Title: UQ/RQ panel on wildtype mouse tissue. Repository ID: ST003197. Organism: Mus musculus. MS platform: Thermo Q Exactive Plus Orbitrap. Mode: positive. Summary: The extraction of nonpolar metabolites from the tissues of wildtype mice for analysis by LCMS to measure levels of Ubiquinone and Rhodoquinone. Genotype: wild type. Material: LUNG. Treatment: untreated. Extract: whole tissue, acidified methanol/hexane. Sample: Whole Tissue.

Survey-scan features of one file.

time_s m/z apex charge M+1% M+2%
19 876.521 3.6e4 - - -
20 860.525 3.5e4 1 70 -
21 902.593 2.4e4 - - -
21 832.480 2.8e4 - - -
22 788.647 3.3e4 - - -
23 858.530 2.8e4 - - -
24 830.486 3.1e4 - - -
24 876.520 2.8e4 - - -
24 883.534 2.3e4 - - -
26 708.512 3.2e4 - - -
26 876.528 3.5e4 1 52 -
26 789.514 2.3e4 - - -
27 846.470 2.8e4 - - -
27 883.540 2.8e4 - - -
27 832.500 2.8e4 - - -
28 653.544 6.0e4 1 41 -
28 816.545 5.7e4 - - -
28 757.564 4.8e4 - - -
28 820.599 2.9e4 - - -
28 876.538 2.9e4 - - -
28 902.591 2.4e4 - - -
28 793.678 4.1e4 - - -
28 688.529 3.7e4 1 48 -
28 856.504 3.4e4 - - -
28 611.539 3.1e4 - - -
28 792.795 5.3e4 - - -
28 750.647 5.0e4 - - -
28 792.857 4.8e4 1 51 -
28 785.581 4.1e4 - - -
28 822.612 3.2e4 - - -
28 816.696 2.8e4 - - -
28 855.563 2.7e4 - - -
28 750.823 2.6e4 1 47 -
29 680.481 5.9e4 1 46 17
29 708.520 5.4e4 - - -
29 854.577 4.7e4 - - -
29 678.493 3.1e4 - - -
29 750.761 2.9e4 - - -
29 872.710 2.6e4 - - -
29 620.439 3.6e4 1 37 -
29 832.584 3.6e4 - - -
29 745.563 3.5e4 - - -
29 634.449 2.8e4 1 57 -
29 729.416 6.1e4 1 36 -
29 729.555 5.0e4 - - -
29 792.247 4.1e4 - - -
29 701.415 2.8e4 - - -
29 817.452 3.0e4 - - -
29 885.555 2.8e4 - - -
30 832.484 3.5e4 1 39 -
30 846.471 2.6e4 - - -
30 861.524 2.6e4 - - -
30 809.610 3.8e4 - - -
30 876.522 3.2e4 - - -
30 902.591 2.4e4 - - -
30 858.531 2.7e4 - - -
30 788.538 3.7e4 - - -
31 834.498 2.3e4 1 77 -
31 808.583 5.9e4 - - -
32 834.510 2.5e4 - - -
33 729.420 5.0e4 - - -
34 729.419 4.6e4 1 35 -
34 817.466 2.6e4 - - -
34 686.392 2.6e4 - - -
35 808.586 2.5e4 - - -
35 834.491 2.5e4 - - -
38 773.538 3.3e4 - - -
38 876.530 2.6e4 - - -
38 763.548 5.9e4 - - -
38 767.546 6.2e4 - - -
39 674.513 3.6e4 - - -
39 626.522 2.3e4 - - -
39 788.646 3.6e4 - - -
39 846.471 2.3e4 - - -
39 855.740 3.3e4 - - -
39 858.524 2.5e4 - - -
40 808.580 5.6e4 - - -
40 609.526 3.1e4 - - -
40 841.571 3.0e4 - - -
40 701.411 2.9e4 1 45 -
40 819.586 3.6e4 - - -
41 641.366 6.1e4 1 39 -
41 685.393 5.7e4 1 39 17
41 729.417 4.4e4 1 35 -
41 797.589 2.7e4 - - -
41 876.521 3.0e4 - - -
41 941.483 2.8e4 - - -
41 834.501 2.7e4 - - -
41 765.544 4.2e4 - - -
41 717.524 4.2e4 - - -
41 788.536 3.3e4 - - -
41 832.482 2.6e4 - - -
42 876.534 2.8e4 - - -
42 852.504 2.7e4 1 47 -
43 807.588 4.8e4 - - -
43 788.642 4.6e4 - - -
43 876.545 3.6e4 - - -
44 834.601 4.2e4 - - -
44 831.505 2.3e4 - - -
44 902.587 3.2e4 - - -
